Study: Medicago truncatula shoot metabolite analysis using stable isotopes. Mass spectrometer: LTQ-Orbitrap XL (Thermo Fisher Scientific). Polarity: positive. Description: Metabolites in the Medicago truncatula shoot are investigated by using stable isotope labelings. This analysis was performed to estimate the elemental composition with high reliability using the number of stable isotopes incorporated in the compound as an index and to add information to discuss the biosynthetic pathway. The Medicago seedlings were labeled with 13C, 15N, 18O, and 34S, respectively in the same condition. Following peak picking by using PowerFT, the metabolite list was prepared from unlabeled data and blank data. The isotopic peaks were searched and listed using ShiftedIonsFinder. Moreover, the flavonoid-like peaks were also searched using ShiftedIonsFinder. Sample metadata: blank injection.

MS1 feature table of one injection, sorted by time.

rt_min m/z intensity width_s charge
23.27 342.249 1.0e4 31 -
23.27 188.647 9.6e3 34 -
23.27 304.206 9.2e3 50 -
23.34 308.237 1.0e4 721 -
23.46 577.071 9.8e3 16 -
23.50 255.159 1.0e4 82 -
23.54 313.162 1.6e4 19 -
23.54 291.180 9.8e3 17 -
23.58 173.099 1.5e4 24 -
23.62 278.190 2.3e4 1267 -
23.62 148.052 2.1e4 12 -
23.62 136.544 1.8e4 12 -
23.69 237.148 1.2e4 52 -
23.73 386.275 1.2e4 26 -
23.73 577.271 1.0e4 21 -
23.73 253.105 9.9e3 69 -
23.77 171.035 2.1e4 278 -
23.77 134.992 9.6e3 229 -
23.77 577.208 9.4e3 24 -
23.85 401.262 3.0e4 10 -
23.85 188.615 9.3e3 210 -
23.89 209.117 1.2e4 19 -
23.93 143.118 3.2e4 12 -
23.97 229.125 9.5e3 200 -
24.01 292.175 1.7e4 24 -
24.01 453.344 1.5e4 9 -
24.01 200.230 1.3e4 31 -
24.05 213.112 2.1e4 45 -
24.05 294.191 1.9e4 40 -
24.05 231.122 1.0e4 52 -
24.09 423.275 3.3e4 12 -
24.09 167.010 1.1e4 28 -
24.17 258.170 1.0e4 42 -
24.21 852.560 1.1e4 126 1
24.29 195.993 1.9e4 226 -
24.29 265.105 1.1e4 50 -
24.29 306.264 9.4e3 65 -
24.32 172.133 2.8e4 19 -
24.32 200.231 1.4e4 40 -
24.32 235.190 1.1e4 9 -
24.32 102.035 9.4e3 28 -
24.36 445.288 3.5e4 9 -
24.36 242.100 2.5e4 943 -
24.40 112.029 3.5e4 345 -
24.44 577.261 9.4e3 47 -
24.48 271.154 1.1e4 48 -
24.48 268.212 9.4e3 59 -
24.52 156.049 3.1e4 10 -
24.52 252.054 1.9e4 10 -
24.52 287.148 9.5e3 14 -
24.56 264.175 2.6e4 1404 -
24.56 271.152 1.8e4 22 -
24.56 835.534 1.4e4 76 -
24.60 467.302 3.3e4 10 -
24.60 245.138 1.9e4 14 -
24.64 334.223 1.1e4 90 -
24.68 284.147 2.0e4 638 -
24.68 276.175 1.6e4 1009 -
24.68 309.227 9.7e3 40 -
24.72 291.120 1.1e4 14 -
24.72 110.522 9.8e3 99 -
24.72 465.362 9.8e3 361 -
24.72 299.258 9.7e3 69 -
24.80 489.315 3.1e4 7 -
24.88 317.193 1.8e4 36 -
24.88 577.239 9.6e3 21 -
24.92 324.202 3.0e4 64 -
24.92 256.116 2.8e4 1418 -
24.92 236.143 2.5e4 1174 -
24.92 289.165 1.8e4 28 -
24.92 295.212 1.7e4 28 -
24.92 352.233 1.5e4 57 -
24.92 255.159 1.1e4 109 -
24.92 308.207 9.9e3 102 -
24.92 169.122 9.6e3 121 -
24.96 280.175 1.1e4 21 -
25.00 511.328 2.7e4 9 -
25.00 285.131 2.0e4 19 -
25.00 309.131 1.9e4 535 -
25.00 187.094 1.1e4 93 -
25.08 336.202 1.9e4 95 -
25.11 274.159 2.0e4 678 -
25.11 228.084 1.7e4 859 -
25.11 172.956 9.8e3 154 -
25.15 202.144 2.7e4 9 -
25.15 352.197 1.6e4 97 -
25.23 533.341 2.4e4 9 -
25.23 253.142 1.0e4 90 -
25.31 266.160 2.8e4 17 -
25.31 294.191 2.0e4 40 -
25.39 280.206 1.7e4 1323 -
25.47 237.149 1.2e4 85 -
25.59 577.366 2.0e4 14 2
25.59 221.138 1.4e4 31 -
25.59 102.532 1.2e4 35 -
25.63 319.224 1.2e4 482 -
25.63 271.154 1.1e4 31 -
25.63 293.136 9.5e3 225 -
25.67 174.128 3.2e4 1579 -
25.67 243.121 2.3e4 28 -
25.67 248.143 1.8e4 445 -
25.67 200.233 1.6e4 64 -
25.67 227.164 1.2e4 52 -
25.67 171.152 1.1e4 33 -
25.67 171.146 9.3e3 114 -
25.70 260.143 1.3e4 33 -
25.70 766.560 1.2e4 137 -
25.78 225.030 1.6e4 598 -
25.78 338.217 1.2e4 19 -
25.78 238.165 1.2e4 33 -
25.82 306.999 1.3e4 17 -
25.82 302.020 1.2e4 12 -
25.82 340.197 9.9e3 106 -
25.86 252.046 3.4e4 17 -
25.86 149.045 2.5e4 17 -
25.86 144.031 1.6e4 17 -
25.86 577.519 1.1e4 140 -
25.90 139.018 2.0e4 924 -
25.90 132.523 1.5e4 17 -
25.90 187.115 1.1e4 109 -
25.94 313.162 1.7e4 21 -
25.98 246.170 3.0e4 33 -
25.98 194.118 2.5e4 450 -
25.98 211.133 2.5e4 40 -
25.98 274.201 1.3e4 43 -
25.98 265.105 9.5e3 19 -
26.02 243.141 9.2e3 248 -
26.10 251.125 2.1e4 40 -
26.10 229.143 2.0e4 38 -
26.10 165.113 1.4e4 142 -
26.10 576.801 9.3e3 17 -
26.14 183.102 2.4e4 229 -
26.14 218.139 2.0e4 31 -
26.14 262.159 1.9e4 578 -
26.14 272.149 1.7e4 38 -
26.14 201.112 1.5e4 38 -
26.14 300.181 1.2e4 50 -
26.14 187.959 1.1e4 22 -
26.14 277.105 9.9e3 38 -
26.18 264.084 1.1e4 174 -
26.30 260.149 1.6e4 26 -
26.30 195.091 1.2e4 50 -
26.38 329.157 3.7e4 47 -
26.38 268.086 2.3e4 9 -
26.38 313.177 1.9e4 26 -
26.38 284.058 1.8e4 9 -
26.38 314.091 1.6e4 12 -
26.38 268.115 1.3e4 664 -
26.38 134.547 1.2e4 14 -
26.38 577.266 1.1e4 33 -
26.38 274.103 1.1e4 12 -
26.38 164.065 9.9e3 12 -
26.42 233.138 2.0e4 12 -
26.42 255.121 1.8e4 19 -
26.42 171.102 1.7e4 90 -
26.42 234.090 1.5e4 102 -
26.46 120.015 1.1e4 50 -
26.46 276.181 1.1e4 64 -
26.57 283.225 1.6e4 327 -
26.57 200.234 1.4e4 50 -
26.57 577.089 1.0e4 19 -
26.57 254.100 9.9e3 288 -
26.65 213.112 9.8e3 180 -
26.69 216.159 1.5e4 11 -
26.77 302.196 3.3e4 36 1
26.77 279.120 2.9e4 33 -
26.77 200.229 1.4e4 24 -
26.77 832.241 1.4e4 269 -
26.81 252.101 9.2e3 175 -
26.85 272.151 9.5e3 22 -
26.85 394.302 9.5e3 59 -
26.89 209.201 3.9e4 10 -
26.89 367.194 1.1e4 21 -
26.89 111.080 9.4e3 104 -
26.93 425.197 1.1e4 10 -
26.97 119.014 2.9e4 602 -
27.01 257.138 2.2e4 43 -
27.05 577.357 9.9e3 21 -
27.09 233.091 3.4e4 15 -
27.09 289.043 2.1e4 173 -
27.09 186.572 1.8e4 12 -
27.09 255.073 1.8e4 12 -
27.09 235.154 1.6e4 31 -
27.09 226.159 1.3e4 1160 -
27.09 228.136 1.0e4 17 -
27.13 175.064 1.8e4 12 -
27.21 326.254 3.5e4 24 -
27.25 200.230 1.5e4 40 -
27.25 290.191 1.3e4 99 -
27.25 269.138 9.4e3 30 -
27.29 577.279 1.1e4 57 -
27.29 596.713 9.5e3 10 -
27.33 447.332 1.3e4 710 -
27.33 287.149 1.0e4 93 -
27.37 246.170 2.3e4 16 -
27.37 173.117 9.3e3 90 -
27.49 133.086 1.9e4 18 -
27.49 145.122 1.3e4 16 -
27.49 260.089 1.2e4 185 -
27.49 188.621 9.9e3 62 -
27.49 188.630 9.6e3 81 -
27.49 110.009 9.5e3 130 -
27.49 188.617 9.4e3 313 -
27.52 304.176 2.7e4 174 -
27.52 245.988 2.6e4 168 -
27.52 147.031 2.5e4 538 -
27.52 271.154 1.3e4 110 -
27.52 142.123 1.1e4 81 -
27.52 577.402 1.1e4 21 -
27.56 260.149 1.6e4 31 -
27.56 640.405 9.6e3 9 -
27.60 287.149 1.1e4 26 -
27.60 265.105 9.4e3 40 -
27.64 211.144 9.4e3 116 -
27.68 198.149 3.3e4 10 -
27.68 238.141 2.3e4 10 -
27.68 267.159 9.2e3 88 -
27.72 267.120 2.4e4 45 -
27.72 237.149 1.0e4 69 -
27.76 227.128 2.5e4 95 -
27.76 332.207 1.6e4 123 -
27.76 416.374 9.5e3 66 -
27.76 304.212 9.3e3 69 -
27.76 196.154 9.2e3 55 -
27.80 288.181 1.5e4 81 -
27.80 232.980 1.4e4 31 -
27.80 362.217 1.1e4 114 -
27.80 167.010 1.0e4 40 -
27.84 472.258 1.3e4 130 -
27.88 129.127 1.1e4 50 -
27.92 200.223 1.2e4 12 -
27.92 329.193 1.1e4 24 -
27.92 167.107 1.0e4 296 -
27.96 244.154 1.7e4 52 -
28.08 200.225 1.4e4 41 -
28.12 197.117 1.4e4 509 -
28.16 906.260 9.4e3 395 -
28.20 268.212 3.2e4 12 -
28.20 252.189 1.2e4 26 -
28.32 408.223 9.7e3 137 -
28.36 241.180 9.2e3 121 -
28.40 104.030 1.7e4 16 -
28.40 201.131 1.0e4 130 -
28.43 239.126 3.2e4 19 -
28.43 252.175 3.0e4 1816 -
28.47 276.181 1.8e4 21 -
28.51 257.157 1.2e4 194 -
28.51 183.078 1.0e4 14 -
28.59 102.035 1.2e4 21 -
28.59 195.091 1.0e4 109 -
28.63 413.241 1.2e4 12 -
28.66 121.034 1.4e4 193 -
28.66 353.193 1.2e4 39 -
28.66 281.136 1.1e4 102 -
28.66 188.628 9.6e3 461 -
28.70 304.206 9.3e3 148 -
28.74 311.233 1.9e4 7 -
28.74 182.962 1.1e4 390 -
28.78 100.521 3.4e4 346 -
28.78 200.225 1.3e4 42 -
28.78 120.015 1.1e4 125 -
28.82 293.136 9.9e3 46 -
28.89 268.181 2.8e4 9 -
28.93 102.035 1.2e4 24 -
29.01 371.225 2.5e4 330 -
29.01 313.162 1.0e4 68 -
29.01 288.181 9.2e3 59 -
29.09 200.226 1.4e4 93 -
29.13 320.171 1.1e4 29 -
29.25 318.228 2.3e4 14 -
29.25 309.227 1.0e4 37 -
29.29 331.321 1.9e4 484 -
29.29 301.162 1.6e4 44 -
29.37 199.133 1.3e4 397 -
29.41 410.239 1.2e4 210 -
29.41 341.197 1.0e4 174 -
29.45 279.180 1.4e4 34 -
29.49 320.207 2.1e4 58 -
29.49 152.017 1.3e4 19 -
29.49 237.149 1.0e4 109 -
29.54 253.141 1.6e4 27 -
29.54 296.207 1.3e4 39 -
29.58 245.137 1.2e4 224 -
29.70 296.155 9.2e3 12 -
29.90 384.296 2.5e4 32 -
29.90 329.196 9.5e3 73 -
29.94 389.251 2.9e4 27 -
29.94 367.269 1.3e4 27 -
30.02 212.165 3.8e4 10 -
30.02 252.157 2.8e4 10 -
30.02 610.372 1.5e4 115 -
30.06 297.167 1.1e4 56 -
30.06 576.860 1.1e4 22 -
30.10 399.264 1.2e4 20 -
30.18 267.159 1.2e4 143 -
30.23 301.165 1.2e4 54 -
30.31 469.314 1.6e4 454 -
30.31 243.141 1.3e4 24 -
30.31 301.165 1.3e4 40 -
30.35 353.157 1.9e4 96 -
30.47 315.178 2.8e4 20 -
30.47 310.223 1.5e4 20 -
30.47 144.982 1.3e4 142 -
30.51 293.196 2.7e4 22 -
30.55 271.172 1.1e4 197 -
30.60 120.015 1.0e4 122 -
30.64 200.165 1.1e4 17 -
30.64 239.164 1.0e4 105 -
30.64 577.251 9.2e3 27 -
30.68 256.154 1.7e4 25 -
30.68 409.202 1.3e4 144 -
30.76 200.227 1.3e4 39 -
30.84 404.233 2.5e4 15 -
30.92 154.990 2.1e4 794 -
30.97 237.149 1.3e4 84 -
30.97 307.152 9.4e3 337 -
31.01 493.017 3.2e4 20 -
31.01 369.210 1.5e4 17 -
31.05 348.202 2.2e4 179 -
31.05 285.188 1.2e4 177 -
31.09 387.220 1.7e4 362 -
31.09 271.154 1.3e4 516 -
31.09 239.164 1.0e4 32 -
31.09 423.199 9.5e3 42 -
31.09 309.167 9.4e3 167 -
31.09 266.233 9.3e3 174 -
31.17 458.279 2.7e4 329 -
31.17 289.165 9.9e3 15 -
31.17 312.150 9.6e3 42 -
31.21 422.257 1.5e4 435 -
31.21 308.207 1.1e4 104 -
31.21 343.212 9.2e3 113 -
31.25 358.223 9.8e3 52 -
31.38 334.223 3.1e4 40 -
31.38 253.143 9.7e3 115 -
31.46 378.212 3.2e4 15 -
31.46 383.168 2.5e4 17 -
31.50 283.115 1.3e4 25 -
31.50 278.160 1.1e4 37 -
31.54 215.146 1.2e4 174 -
31.54 182.962 9.6e3 120 -
31.58 311.222 1.1e4 118 -
31.62 243.123 1.3e4 44 -
31.62 577.172 1.1e4 37 -
31.67 258.170 2.5e4 30 -
31.67 313.162 2.2e4 74 -
31.79 353.215 2.0e4 71 -
31.79 241.144 1.3e4 201 -
31.79 411.199 1.0e4 127 -
31.83 237.149 1.4e4 15 -
31.83 277.141 1.2e4 20 -
31.83 286.201 1.1e4 54 -
31.83 225.149 1.1e4 27 -
31.83 309.228 1.0e4 113 -
31.83 272.186 9.6e3 32 -
31.87 440.268 2.9e4 353 -
31.91 289.165 1.7e4 30 -
31.91 288.181 1.5e4 76 -
31.99 125.082 2.3e4 734 -
31.99 396.260 1.6e4 137 -
32.12 337.162 1.5e4 81 -
32.16 301.285 3.3e4 10 -
32.20 197.165 1.2e4 9 -
32.24 271.188 1.7e4 188 -
32.24 185.154 1.3e4 190 -
32.24 391.252 1.0e4 51 -
32.28 162.086 1.5e4 9 -
32.28 182.599 1.2e4 9 -
32.28 409.202 1.1e4 53 -
32.28 109.101 1.1e4 90 -
32.28 151.112 1.0e4 527 -
32.28 256.264 9.7e3 31 -
32.28 188.627 9.2e3 315 -
32.28 188.623 9.2e3 295 -
32.31 200.230 1.5e4 66 -
32.31 227.164 1.3e4 385 -
32.31 293.136 1.2e4 73 -
32.35 125.071 1.6e4 117 -
32.39 271.115 1.7e4 58 -
32.39 301.165 1.5e4 43 -
32.39 447.293 1.4e4 34 -
32.39 445.223 1.3e4 281 -
32.43 442.338 2.3e4 41 -
32.47 341.196 1.3e4 107 -
32.47 313.177 1.2e4 27 -
32.47 372.330 9.4e3 132 -
32.47 478.302 9.3e3 22 -
32.47 257.138 9.2e3 94 -
32.51 408.223 3.8e4 34 -
32.51 413.178 3.3e4 22 -
32.51 239.164 1.5e4 53 -
32.55 496.340 1.6e4 56 -
32.55 253.180 1.2e4 102 -
32.60 293.172 1.3e4 27 -
32.60 323.240 1.0e4 136 -
32.60 288.217 9.7e3 44 -
32.60 312.150 9.4e3 17 -
32.60 110.071 9.2e3 122 -
32.64 255.196 1.1e4 102 -
32.64 306.222 9.6e3 43 -
